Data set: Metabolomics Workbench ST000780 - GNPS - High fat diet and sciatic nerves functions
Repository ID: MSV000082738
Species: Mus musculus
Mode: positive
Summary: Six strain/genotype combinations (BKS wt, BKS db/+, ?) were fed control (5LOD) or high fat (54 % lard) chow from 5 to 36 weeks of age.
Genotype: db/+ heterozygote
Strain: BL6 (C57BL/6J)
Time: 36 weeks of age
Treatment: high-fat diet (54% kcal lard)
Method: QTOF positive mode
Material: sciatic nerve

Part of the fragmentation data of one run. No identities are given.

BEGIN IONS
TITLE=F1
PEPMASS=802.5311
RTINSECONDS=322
184.073 19
590.451 4
608.462 100
630.439 1
784.587 4
802.529 82
END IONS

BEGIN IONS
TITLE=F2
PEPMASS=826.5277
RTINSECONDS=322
184.071 31
311.255 22
311.272 5
313.274 39
549.482 100
567.502 31
567.555 20
572.381 12
573.391 9
584.542 8
608.475 8
630.440 11
631.464 8
632.445 44
729.610 6
746.568 33
746.603 14
751.830 5
766.435 5
808.578 81
809.539 7
809.571 5
END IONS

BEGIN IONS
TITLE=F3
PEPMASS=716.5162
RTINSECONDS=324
184.078 4
237.218 1
279.236 1
455.213 2
503.298 1
573.488 100
575.500 1
601.517 2
601.533 3
631.437 4
631.464 4
657.391 3
699.491 3
699.521 5
716.511 32
END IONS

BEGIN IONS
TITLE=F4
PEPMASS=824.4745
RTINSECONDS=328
184.072 9
264.269 7
455.187 53
457.204 19
473.200 9
485.360 8
546.519 14
564.528 16
571.364 13
571.386 6
625.511 24
625.548 5
630.443 100
639.515 12
641.455 10
726.580 45
737.442 65
744.592 23
765.433 8
806.546 6
806.570 6
806.668 6
END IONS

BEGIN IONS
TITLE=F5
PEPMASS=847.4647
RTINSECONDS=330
116.968 5
134.979 1
195.036 75
401.190 4
540.451 1
653.425 1
661.588 1
662.610 15
723.525 3
750.579 7
760.570 1
767.571 2
787.459 3
789.605 2
830.545 1
844.731 1
847.464 100
END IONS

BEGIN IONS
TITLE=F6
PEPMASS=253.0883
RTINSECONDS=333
59.063 49
88.937 3
114.954 3
116.968 74
134.980 6
152.989 3
195.037 100
253.091 9
END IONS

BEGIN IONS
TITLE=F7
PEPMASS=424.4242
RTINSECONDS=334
59.063 100
59.087 2
133.088 3
149.021 5
165.097 1
195.036 1
208.166 2
239.147 11
259.968 3
350.209 1
366.371 2
406.308 2
407.323 5
407.336 9
424.426 43
END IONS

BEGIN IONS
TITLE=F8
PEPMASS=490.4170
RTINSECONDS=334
59.076 2
100.111 21
125.103 3
165.091 100
195.041 2
205.117 2
391.280 1
429.370 23
455.335 6
490.423 85
END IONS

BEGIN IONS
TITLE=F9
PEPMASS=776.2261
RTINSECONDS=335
184.074 2
207.032 2
221.084 2
223.063 7
267.000 7
281.050 20
297.080 4
324.986 1
341.016 15
355.070 46
371.099 42
389.112 2
415.038 2
429.088 23
445.123 22
503.107 14
519.140 4
590.521 3
591.525 5
725.157 2
741.193 15
776.227 100
END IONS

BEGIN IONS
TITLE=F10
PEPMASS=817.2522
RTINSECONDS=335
59.064 9
184.072 3
184.088 1
195.037 1
601.505 6
601.541 1
645.451 2
674.531 1
799.622 1
817.254 100
END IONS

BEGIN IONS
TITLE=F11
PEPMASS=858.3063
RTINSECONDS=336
100.111 14
184.075 4
217.026 2
218.023 3
411.048 5
412.046 5
673.509 3
726.589 16
761.570 2
798.459 9
841.560 8
858.306 100
END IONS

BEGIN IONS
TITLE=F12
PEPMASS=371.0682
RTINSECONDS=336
59.063 10
114.955 3
116.968 52
118.980 4
129.053 1
134.977 6
152.987 3
159.015 3
162.946 1
177.028 1
177.136 2
182.843 6
184.856 6
195.036 100
268.276 2
268.950 13
293.003 2
294.991 1
310.992 10
329.003 16
329.024 3
353.042 10
END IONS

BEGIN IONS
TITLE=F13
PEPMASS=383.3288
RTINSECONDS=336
81.073 3
95.090 2
121.099 2
123.117 3
128.109 2
155.079 1
161.098 3
163.146 3
170.153 1
175.118 2
205.201 2
215.136 2
239.177 2
247.242 5
295.268 1
295.282 1
325.284 3
331.339 3
348.304 2
349.342 14
366.372 71
383.328 100
END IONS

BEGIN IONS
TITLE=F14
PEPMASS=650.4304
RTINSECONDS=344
59.066 1
83.087 2
100.114 18
175.147 1
184.079 1
259.173 1
311.273 3
351.201 2
351.221 7
383.130 1
439.194 6
495.246 1
495.268 2
551.304 2
551.332 2
590.287 2
615.459 4
615.511 5
633.432 3
633.477 17
650.427 100
END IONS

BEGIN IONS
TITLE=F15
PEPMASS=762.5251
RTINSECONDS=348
184.074 2
577.516 100
621.485 26
704.517 2
762.518 58
END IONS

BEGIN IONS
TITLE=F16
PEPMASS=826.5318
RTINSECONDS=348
146.980 1
184.073 2
223.969 1
264.273 1
354.282 1
457.199 8
544.227 1
600.520 1
601.511 1
621.478 1
643.469 14
664.607 1
739.436 4
739.461 7
767.459 16
768.537 2
804.578 1
808.581 3
808.636 1
808.669 1
823.895 1
826.525 100
END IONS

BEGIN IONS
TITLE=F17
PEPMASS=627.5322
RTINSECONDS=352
119.088 1
132.049 1
133.102 1
149.075 2
203.179 1
261.125 1
267.266 1
269.226 1
341.304 15
349.347 1
378.372 2
395.316 1
403.355 1
420.382 7
495.822 1
497.412 44
609.463 21
625.522 1
627.530 100
END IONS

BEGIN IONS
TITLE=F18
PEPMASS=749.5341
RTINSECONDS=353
184.072 21
185.076 8
264.271 6
310.298 7
313.279 5
564.525 3
577.488 3
577.517 100
623.508 12
714.589 5
731.554 7
732.572 5
END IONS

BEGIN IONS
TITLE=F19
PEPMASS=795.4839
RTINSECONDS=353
116.969 4
184.071 3
195.035 52
247.238 3
262.040 3
265.249 3
339.291 5
352.278 4
355.282 4
358.309 23
394.366 5
471.397 72
583.443 31
601.459 31
603.531 43
604.533 5
651.530 5
651.554 3
652.534 37
778.520 3
778.562 19
795.492 100
END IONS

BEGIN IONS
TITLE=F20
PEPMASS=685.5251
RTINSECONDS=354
59.063 6
119.086 1
120.089 1
149.074 1
403.362 1
420.386 4
430.086 1
497.408 23
609.461 11
627.472 6
627.493 2
668.457 6
685.525 100
END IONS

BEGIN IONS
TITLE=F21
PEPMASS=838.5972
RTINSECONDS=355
184.073 9
651.530 3
652.535 6
653.545 100
697.511 4
780.548 63
END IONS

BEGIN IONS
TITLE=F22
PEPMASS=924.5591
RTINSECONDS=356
184.073 11
730.532 100
924.555 25
END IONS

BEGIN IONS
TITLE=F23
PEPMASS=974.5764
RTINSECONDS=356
184.073 11
627.540 1
780.548 100
974.573 33
END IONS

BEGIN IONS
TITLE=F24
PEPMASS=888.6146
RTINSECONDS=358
184.073 11
628.534 2
703.563 2
830.562 100
888.614 19
END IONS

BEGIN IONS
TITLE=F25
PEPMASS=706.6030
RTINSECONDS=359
125.001 3
184.074 100
185.076 41
186.078 34
187.081 5
563.498 9
688.568 3
END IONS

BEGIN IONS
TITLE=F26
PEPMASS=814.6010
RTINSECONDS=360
184.074 12
341.306 2
342.309 3
343.312 1
627.532 6
628.535 8
629.543 100
673.505 2
756.549 70
END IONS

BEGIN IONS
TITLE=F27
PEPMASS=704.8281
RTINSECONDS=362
86.099 4
125.001 8
166.063 1
184.074 100
184.963 2
185.076 40
686.564 10
702.316 6
END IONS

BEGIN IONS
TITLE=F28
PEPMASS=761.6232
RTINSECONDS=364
184.074 53
185.077 4
576.503 2
604.530 1
620.527 3
685.561 1
703.570 100
END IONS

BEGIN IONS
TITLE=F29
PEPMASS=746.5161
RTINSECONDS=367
184.073 32
185.076 7
186.076 4
264.270 3
310.272 17
311.256 7
339.289 100
359.255 4
361.273 10
362.244 16
385.273 42
386.244 6
408.247 6
506.281 4
508.277 4
549.479 3
561.517 11
603.543 4
605.490 19
605.528 4
605.551 5
728.540 4
END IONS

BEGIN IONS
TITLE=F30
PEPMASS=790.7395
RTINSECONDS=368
184.072 4
369.351 100
386.377 2
387.362 1
404.387 35
591.533 2
603.531 8
604.534 10
605.540 72
649.513 21
790.739 2
END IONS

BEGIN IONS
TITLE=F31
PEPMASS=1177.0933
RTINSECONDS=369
369.351 100
386.379 4
387.361 2
404.388 99
790.738 46
END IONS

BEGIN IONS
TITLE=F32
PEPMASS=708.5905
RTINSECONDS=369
86.097 2
124.999 4
184.073 100
185.076 45
186.077 21
579.519 2
706.270 6
706.531 1
END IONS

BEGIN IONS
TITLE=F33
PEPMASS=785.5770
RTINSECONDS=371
184.072 11
185.075 4
186.078 2
262.048 3
263.051 1
387.287 1
644.535 1
666.483 1
673.514 1
725.548 3
783.039 1
785.572 100
END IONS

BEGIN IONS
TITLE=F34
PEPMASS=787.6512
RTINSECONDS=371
124.999 2
184.072 53
185.075 2
264.268 1
339.285 2
520.515 1
601.516 2
602.518 21
603.533 4
646.484 6
646.522 2
675.533 2
682.560 4
700.570 2
729.584 100
743.474 1
744.450 3
769.580 2
770.579 1
END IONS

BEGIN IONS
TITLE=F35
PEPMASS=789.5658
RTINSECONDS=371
184.072 3
603.530 11
604.534 100
648.505 6
729.518 2
END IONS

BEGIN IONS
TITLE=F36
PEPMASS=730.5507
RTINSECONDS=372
86.098 1
125.001 3
184.074 100
185.076 20
712.583 4
728.256 1
END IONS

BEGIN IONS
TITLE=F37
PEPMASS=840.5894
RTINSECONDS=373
184.073 12
313.274 5
339.290 3
563.535 10
581.547 10
600.513 1
653.539 1
654.542 2
654.563 2
655.559 70
699.524 5
741.536 1
760.623 11
782.564 100
END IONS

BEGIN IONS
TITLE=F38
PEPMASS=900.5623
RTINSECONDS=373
184.073 13
601.510 2
706.478 2
706.535 100
900.562 29
END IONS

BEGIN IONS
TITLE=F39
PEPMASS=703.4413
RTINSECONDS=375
125.001 2
184.074 100
562.489 1
577.516 13
685.562 5
701.308 1
703.448 29
END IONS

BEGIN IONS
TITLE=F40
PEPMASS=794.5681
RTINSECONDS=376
184.074 16
651.530 12
653.545 5
699.256 1
707.530 1
736.570 2
751.461 1
777.535 2
794.562 100
END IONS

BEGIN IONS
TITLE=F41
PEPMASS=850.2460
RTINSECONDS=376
184.073 5
221.082 3
223.063 4
266.997 4
281.051 11
297.082 5
341.017 11
355.069 45
371.101 28
415.036 3
429.088 16
445.119 16
503.107 6
519.141 2
577.121 3
623.498 3
665.552 3
733.552 2
806.560 11
806.599 2
815.208 13
850.241 100
END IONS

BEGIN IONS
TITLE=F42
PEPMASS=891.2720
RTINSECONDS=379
184.074 15
263.259 11
264.267 11
265.271 12
606.552 17
614.556 26
629.606 28
630.617 13
631.612 11
705.579 22
706.579 59
790.658 16
791.656 69
792.661 80
793.660 75
809.658 20
810.669 16
811.677 11
831.531 11
832.580 36
833.583 100
891.273 71
END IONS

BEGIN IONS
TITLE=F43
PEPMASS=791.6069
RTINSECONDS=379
184.074 2
265.253 1
339.288 1
341.306 1
342.309 1
352.285 2
353.288 2
604.607 2
605.547 25
606.548 100
733.551 8
END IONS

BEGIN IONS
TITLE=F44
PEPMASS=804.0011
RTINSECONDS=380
184.073 35
266.268 7
339.282 4
340.296 3
341.307 4
342.318 6
352.290 4
520.286 3
605.544 29
606.548 100
618.524 4
618.555 5
621.481 3
650.496 3
733.548 4
745.465 4
745.543 3
782.571 20
783.556 15
784.570 4
784.605 5
785.640 3
END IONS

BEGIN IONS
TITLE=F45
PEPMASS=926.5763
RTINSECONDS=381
184.074 11
732.549 100
926.574 24
END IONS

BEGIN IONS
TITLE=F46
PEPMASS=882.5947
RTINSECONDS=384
184.074 16
185.074 1
579.529 1
605.547 22
622.611 1
623.607 1
640.601 1
697.513 1
782.559 5
783.565 33
785.665 1
802.655 1
822.522 1
865.575 3
865.635 1
879.758 1
882.591 100
END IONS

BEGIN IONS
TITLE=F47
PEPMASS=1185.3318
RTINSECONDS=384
604.531 2
605.545 80
606.545 9
649.512 3
764.529 1
782.563 6
783.562 2
790.551 100
791.557 11
804.536 1
806.554 5
END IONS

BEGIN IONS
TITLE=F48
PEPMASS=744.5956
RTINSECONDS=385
184.074 56
185.077 4
262.253 10
263.256 8
264.271 4
313.270 7
321.275 4
339.285 5
529.516 6
546.523 10
547.467 5
547.520 25
564.532 70
565.529 6
575.497 5
582.542 100
601.510 7
602.506 4
603.529 94
709.577 78
726.582 9
727.584 60
END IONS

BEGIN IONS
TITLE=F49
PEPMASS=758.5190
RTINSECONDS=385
86.099 4
104.108 1
125.001 10
166.063 2
184.073 100
184.851 5
184.867 2
184.963 8
185.069 5
185.169 4
478.326 2
496.337 5
502.326 3
520.335 2
575.499 3
756.133 18
END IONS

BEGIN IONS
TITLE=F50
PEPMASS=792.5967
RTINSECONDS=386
184.074 3
605.547 16
606.550 23
607.553 100
649.513 3
650.519 4
651.522 32
734.557 1
END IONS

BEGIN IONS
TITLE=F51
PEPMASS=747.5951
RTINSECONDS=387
184.073 28
185.074 1
308.294 3
340.292 1
603.529 6
604.534 84
606.546 2
730.550 7
747.590 100
END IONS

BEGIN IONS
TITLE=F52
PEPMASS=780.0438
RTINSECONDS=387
86.097 1
125.000 1
146.983 2
184.073 60
185.078 7
575.488 1
575.515 1
597.485 10
605.536 2
720.544 1
721.471 12
721.552 5
732.561 3
733.553 3
734.558 1
757.140 1
758.563 61
759.566 100
760.575 44
761.579 1
780.052 1
END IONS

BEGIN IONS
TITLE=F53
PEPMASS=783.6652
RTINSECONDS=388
86.098 3
125.001 7
184.074 100
185.077 39
496.337 2
497.342 2
781.057 12
END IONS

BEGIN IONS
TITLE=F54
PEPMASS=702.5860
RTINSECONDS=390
184.074 3
256.263 3
266.282 3
284.293 8
302.302 2
339.288 1
419.251 1
504.512 3
522.521 72
538.801 1
540.530 100
561.490 1
561.518 1
684.567 4
702.580 67
END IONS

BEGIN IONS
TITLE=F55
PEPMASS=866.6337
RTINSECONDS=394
184.074 12
626.522 2
681.580 42
725.548 3
767.538 3
808.582 100
END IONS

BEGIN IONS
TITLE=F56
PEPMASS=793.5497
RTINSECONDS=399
184.073 36
185.077 5
606.549 7
607.558 4
608.558 18
651.529 8
652.533 100
735.564 5
784.580 6
785.584 4
END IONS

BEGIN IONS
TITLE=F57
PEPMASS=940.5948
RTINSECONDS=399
184.073 11
628.592 1
646.611 1
746.564 100
808.663 5
826.668 3
906.634 4
940.593 26
END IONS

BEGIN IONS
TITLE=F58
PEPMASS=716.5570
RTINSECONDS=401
184.073 22
575.499 50
714.249 1
716.550 100
END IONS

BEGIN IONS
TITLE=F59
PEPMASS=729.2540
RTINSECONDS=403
184.074 100
264.265 10
265.265 8
283.284 6
284.308 6
313.269 3
339.287 4
340.296 4
390.296 4
548.531 26
549.488 7
549.517 7
549.544 37
566.554 17
567.529 4
567.559 20
587.532 3
667.488 5
710.599 4
711.576 6
711.598 21
718.584 5
END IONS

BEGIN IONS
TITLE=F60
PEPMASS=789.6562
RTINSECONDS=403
184.074 27
604.535 7
731.602 100
END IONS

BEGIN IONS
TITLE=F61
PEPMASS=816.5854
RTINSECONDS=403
184.074 22
631.562 18
675.534 4
756.543 2
758.565 56
816.585 100
END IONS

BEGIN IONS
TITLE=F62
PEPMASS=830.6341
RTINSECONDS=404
184.074 16
645.580 16
647.495 5
731.604 5
771.489 6
772.581 100
790.621 1
812.691 1
END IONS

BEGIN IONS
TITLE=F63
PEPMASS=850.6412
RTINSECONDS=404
184.074 12
792.585 100
850.635 21
END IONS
